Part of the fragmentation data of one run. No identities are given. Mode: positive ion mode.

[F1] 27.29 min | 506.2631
m/z (Th) = 119.090 135.083 145.104 149.095 161.131 187.108 189.124 191.135 191.146 201.133 232.128 265.124 290.118 316.116 318.139 321.175 377.253 450.192 506.259 506.267
Abundance = 1537 3335 424 1333 4624 2407 5640 3188 3528 2322 3809 2666 2399 1877 974 10000 4548 5977 1584 3247

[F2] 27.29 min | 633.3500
m/z (Th) = 135.080 149.095 161.136 163.149 174.103 189.125 191.138 201.132 232.132 318.141 321.167 321.181 450.219 506.246 506.267 506.301
Abundance = 1675 681 1097 238 1362 908 4409 1055 567 3633 1000 2549 789 10000 9165 2573

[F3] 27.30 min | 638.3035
m/z (Th) = 175.105 191.144 432.195 528.234 638.311
Abundance = 352 275 414 1779 10000

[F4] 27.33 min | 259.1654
m/z (Th) = 55.935 56.967 57.073 69.071 71.930 72.938 95.059 115.051 117.059 117.960 120.953 127.862 127.893 128.048 132.973 138.968 139.857 139.870 140.918 143.853 144.867 146.064 155.907 167.054 171.853 171.949 173.995 176.851 186.919 189.864 194.967 199.861 202.080 213.105
Abundance = 2059 282 775 465 1425 638 728 801 1212 912 410 1477 422 634 753 440 441 662 1550 671 449 677 233 965 10000 490 739 1985 255 2637 521 3430 531 1089

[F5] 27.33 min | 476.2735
m/z (Th) = 67.057 98.060 107.088 119.084 135.080 136.057 304.264 415.228
Abundance = 209 549 739 1116 656 298 10000 2085

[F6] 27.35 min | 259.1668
m/z (Th) = 55.054 55.936 56.945 56.967 72.941 100.934 101.058 111.036 127.861 127.886 128.051 128.065 129.053 130.995 132.971 133.103 139.864 140.914 143.865 144.864 146.062 146.931 154.062 154.998 156.896 159.989 171.856 175.109 176.846 186.925 189.861 194.987 199.861 203.109 217.853 241.143
Abundance = 808 2910 1116 881 997 1094 1095 820 2112 1232 1057 705 1237 1336 1436 1257 2946 1849 1493 937 1976 755 1546 775 975 787 10000 2885 725 957 4291 1522 3411 888 1379 967

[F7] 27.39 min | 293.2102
m/z (Th) = 91.057 149.024 172.857 201.003
Abundance = 8595 10000 4307 1161

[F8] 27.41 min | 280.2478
m/z (Th) = 57.076 58.079 65.043 89.057 94.037 121.031 145.112 149.022 150.027 166.109 173.059 201.038 202.045 202.054
Abundance = 416 280 1086 231 356 1078 443 9668 10000 631 645 347 2678 348

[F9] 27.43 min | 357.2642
m/z (Th) = 87.045 107.090 115.040 277.220
Abundance = 1934 536 10000 2588

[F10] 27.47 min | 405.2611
m/z (Th) = 119.085 149.019 217.048 359.227 387.273 405.262
Abundance = 275 1077 743 956 992 10000

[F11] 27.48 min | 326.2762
m/z (Th) = 55.941 59.053 67.057 81.071 82.069 84.960 95.086 98.978 98.987 105.032 109.104 140.044 167.060 184.873 195.058 208.938 280.145 308.135
Abundance = 373 384 1635 1798 1809 460 1947 993 3726 1534 1564 4431 10000 4072 3137 1443 3760 876

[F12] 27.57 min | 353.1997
m/z (Th) = 132.999 135.116 181.046 211.064 223.067 230.144 241.066 283.156 293.056 335.160 335.186 335.198 353.204
Abundance = 1172 295 684 1476 2106 1156 5522 427 1305 465 930 3557 10000

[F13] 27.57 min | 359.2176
m/z (Th) = 69.072 71.051 81.073 91.054 109.101 155.044 231.100 236.137 261.222 274.146 279.228 323.189 323.207 342.106
Abundance = 355 360 385 816 1786 4125 1949 1314 3454 708 10000 3919 1537 1581

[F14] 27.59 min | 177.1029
m/z (Th) = 55.937 56.967 57.934 65.040 71.932 72.938 76.931 82.983 84.959 89.942 90.900 94.902 95.084 112.987 117.938 128.953 149.022
Abundance = 4849 3914 637 2091 2198 10000 2842 2285 771 1982 3508 1630 1631 445 908 950 3574

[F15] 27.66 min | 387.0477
m/z (Th) = 98.985 131.081 156.889 174.987 176.995 256.161 283.121 295.162 327.085
Abundance = 10000 555 2427 5444 4834 1550 815 2496 1752

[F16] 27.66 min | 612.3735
m/z (Th) = 73.048 105.067 133.084 147.064 148.069 177.107 221.073 221.085 222.084 223.082 248.977 266.979 266.999 267.011 267.999 268.995 281.048 282.050 283.050 341.015 355.071 356.058 356.075 357.067 371.099 400.977 402.980 415.027 416.021 417.013 491.289 577.352 579.153 595.326 595.348 612.365
Abundance = 942 585 681 1298 663 518 665 1427 580 1279 409 509 1770 1642 1349 2809 3250 697 2161 766 7382 930 3085 10000 600 727 2278 846 794 583 1380 748 936 760 886 2439

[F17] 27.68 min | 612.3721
m/z (Th) = 73.048 121.062 133.087 147.066 221.087 222.082 223.075 223.090 265.029 267.000 267.997 268.999 281.050 282.055 283.040 283.057 326.963 328.955 355.060 355.073 356.073 357.063 357.084 386.934 386.953 400.980 401.993 402.977 402.996 449.311 579.132 595.339 612.376
Abundance = 1569 654 1440 1442 2453 886 2464 688 1875 3848 1594 2839 3538 2159 888 2301 1075 809 1736 1274 5287 10000 843 877 585 298 596 9145 1715 315 716 725 2980

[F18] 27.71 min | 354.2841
m/z (Th) = 57.074 59.052 87.045 89.059 101.095 101.100 103.076 119.077 163.132 175.135
Abundance = 238 2944 1517 396 348 204 10000 222 1479 897

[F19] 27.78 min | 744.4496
m/z (Th) = 89.057 89.062 91.056 121.068 131.080 133.085 147.083 149.097 175.089 177.116 191.108 225.125 269.129 269.144 269.161 397.234 506.098 596.763 623.372 727.388 727.423 727.444 744.456
Abundance = 162 121 82 189 147 816 104 236 170 485 237 129 70 316 668 342 579 105 107 1041 1041 3123 10000

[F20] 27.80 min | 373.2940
m/z (Th) = 73.047 74.052 75.047 178.964 192.993 194.979 205.021 207.012 207.022 208.998 209.025 209.035 214.931 224.934 249.000 250.956 250.980 251.972 252.964 267.000 268.002 268.995 283.044 283.068 356.116 357.040 357.066
Abundance = 2622 271 522 613 239 240 410 371 495 249 331 249 336 430 271 953 2452 1138 4377 5107 1642 10000 1929 241 649 542 6011

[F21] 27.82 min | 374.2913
m/z (Th) = 67.058 73.047 74.052 76.053 80.973 98.983 185.126 208.014 224.932 225.919 225.945 252.963 253.963 253.973 268.004 268.023 268.983 269.006 269.996 284.038 358.054 358.072
Abundance = 1272 2656 1827 452 1864 1545 2114 2241 2330 3115 1558 4119 2477 4663 1696 848 2167 7646 10000 2620 4998 4558

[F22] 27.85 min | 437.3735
m/z (Th) = 70.067 149.025 210.188 227.194 227.212 303.114
Abundance = 296 3993 10000 533 1919 1231

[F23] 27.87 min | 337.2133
m/z (Th) = 55.939 84.962 91.057 110.973 117.057 119.086 122.095 132.083 150.085 150.094 159.011 235.160 235.174 235.186 319.255
Abundance = 1353 1667 4316 3812 5873 3948 10000 7798 5541 5541 4561 4163 6244 5549 4851

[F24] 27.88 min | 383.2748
m/z (Th) = 81.069 337.211 342.246 383.274
Abundance = 265 361 182 10000

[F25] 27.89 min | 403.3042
m/z (Th) = 65.036 67.064 81.070 85.102 113.098 121.100 129.018 133.090 138.999 149.097 185.079 191.145 259.152 279.222 279.231 296.064 296.084 341.089 367.064 385.075 385.093
Abundance = 1278 577 475 325 374 1549 2599 1624 830 1290 5747 973 567 2941 10000 2423 1817 4552 5397 4835 3456

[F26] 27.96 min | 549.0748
m/z (Th) = 88.021 116.049 493.013
Abundance = 4897 1765 10000

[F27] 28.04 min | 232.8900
m/z (Th) = 56.967 57.073 72.939 73.065 74.929 77.037 84.962 90.904 100.997 129.018 130.925 130.994 131.071 132.934 133.075 140.910 141.962 146.020 150.904 176.926 187.074 215.109
Abundance = 754 503 2274 1138 576 1753 4067 1904 669 756 10000 2286 5337 3838 1537 3162 793 804 1636 9302 3643 3906

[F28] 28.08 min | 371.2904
m/z (Th) = 73.048 101.060 111.045 129.054 133.014 147.065 149.044 178.963 191.003 192.978 205.016 206.995 207.030 222.935 248.987 250.967 265.020 266.998 268.262 268.981 281.051 285.010 355.070
Abundance = 2959 344 381 856 391 343 315 416 253 217 328 336 423 778 1587 4084 1138 10000 4790 417 1953 363 4219

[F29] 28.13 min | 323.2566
m/z (Th) = 84.961 91.044 93.067 98.975 119.083 152.927 161.134 167.071 204.928 208.907
Abundance = 3629 5637 7599 5877 6445 9741 10000 7636 5637 5693

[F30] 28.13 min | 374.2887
m/z (Th) = 55.057 57.073 67.058 73.049 74.051 87.046 97.098 98.985 105.075 115.038 125.094 140.918 155.103 171.098 225.933 250.974 251.963 251.991 253.957 267.011 267.985 268.001 268.026 268.996 269.855 270.001 271.974 277.208 277.230 281.039 282.043 284.051 295.210 329.114 338.281 358.063
Abundance = 1246 634 825 3623 1499 1488 1737 2172 688 945 751 598 627 659 1010 3591 4397 1199 6353 2469 962 2062 1099 3269 551 10000 554 1118 839 1125 1128 1698 577 914 927 7148

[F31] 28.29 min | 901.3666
m/z (Th) = 281.104 367.130 453.154 453.173 539.195 539.219 625.228 643.274 711.250 797.290 901.353
Abundance = 150 342 380 1266 1036 967 1487 905 476 168 10000

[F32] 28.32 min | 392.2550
m/z (Th) = 57.073 58.076 65.041 121.028 149.023 150.027 168.038 207.103 207.116 224.143 290.182 291.164 308.171 308.198 359.056 374.241 374.274 392.252
Abundance = 832 229 269 881 10000 5859 259 288 1056 1099 682 455 351 5796 253 3550 516 925

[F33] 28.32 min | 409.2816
m/z (Th) = 57.073 102.091 123.052 207.108 224.145 234.127 261.044 290.190 308.197 374.231 374.248 392.251
Abundance = 870 333 274 1599 1294 504 266 561 8813 1752 4856 10000

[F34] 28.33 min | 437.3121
m/z (Th) = 57.073 149.018 168.039 207.115 210.176 224.144 234.121 290.186 308.201 313.202 374.228 374.244 392.215 392.248
Abundance = 1631 637 301 1169 673 1824 355 297 6173 205 1123 5680 230 10000

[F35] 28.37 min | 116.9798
m/z (Th) = 55.937 56.971 57.073 57.937 59.932 60.993 61.028 61.034 67.935 70.066 71.932 72.046 72.938 74.931 75.927
Abundance = 1181 769 2347 1163 1577 398 796 2448 840 10000 1771 2162 6265 1124 688

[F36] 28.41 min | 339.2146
m/z (Th) = 107.086 156.891 339.218
Abundance = 520 1260 10000

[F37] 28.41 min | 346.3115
m/z (Th) = 98.982 113.074 114.077 240.263 284.290 302.305 310.285 310.317 346.309
Abundance = 397 548 1926 399 674 2240 4302 908 10000

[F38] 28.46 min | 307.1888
m/z (Th) = 57.071 71.085 71.095 77.035 81.072 82.990 98.972 105.030 119.085 140.995 161.098 171.103 183.119 187.144 224.859 245.146 265.869
Abundance = 1854 3449 690 2871 736 5960 2441 2514 2677 3885 9864 1070 4427 2237 1226 5764 10000

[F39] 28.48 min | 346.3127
m/z (Th) = 98.981 98.985 181.162 310.289 346.311
Abundance = 1204 259 1051 458 10000

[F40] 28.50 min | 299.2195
m/z (Th) = 57.072 69.071 71.088 72.079 73.048 75.044 81.068 84.960 95.088 133.102 140.918 156.889 164.968 178.983 181.001 191.001 191.999 192.991 194.967 204.996 207.012 207.037 208.035 209.027 248.984 249.985 249.999 250.986 263.231 267.016 268.994 281.051 281.193 282.280 283.049 299.220
Abundance = 837 675 623 564 1104 480 465 579 792 852 701 648 569 494 646 2092 870 1384 515 1586 1859 637 533 2029 699 1050 584 6841 659 8628 1090 743 1115 620 10000 1915

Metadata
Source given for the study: vinegar
Acquired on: Agilent 5977B,  TripleTOF5600
Material: commercial vinegar
Title: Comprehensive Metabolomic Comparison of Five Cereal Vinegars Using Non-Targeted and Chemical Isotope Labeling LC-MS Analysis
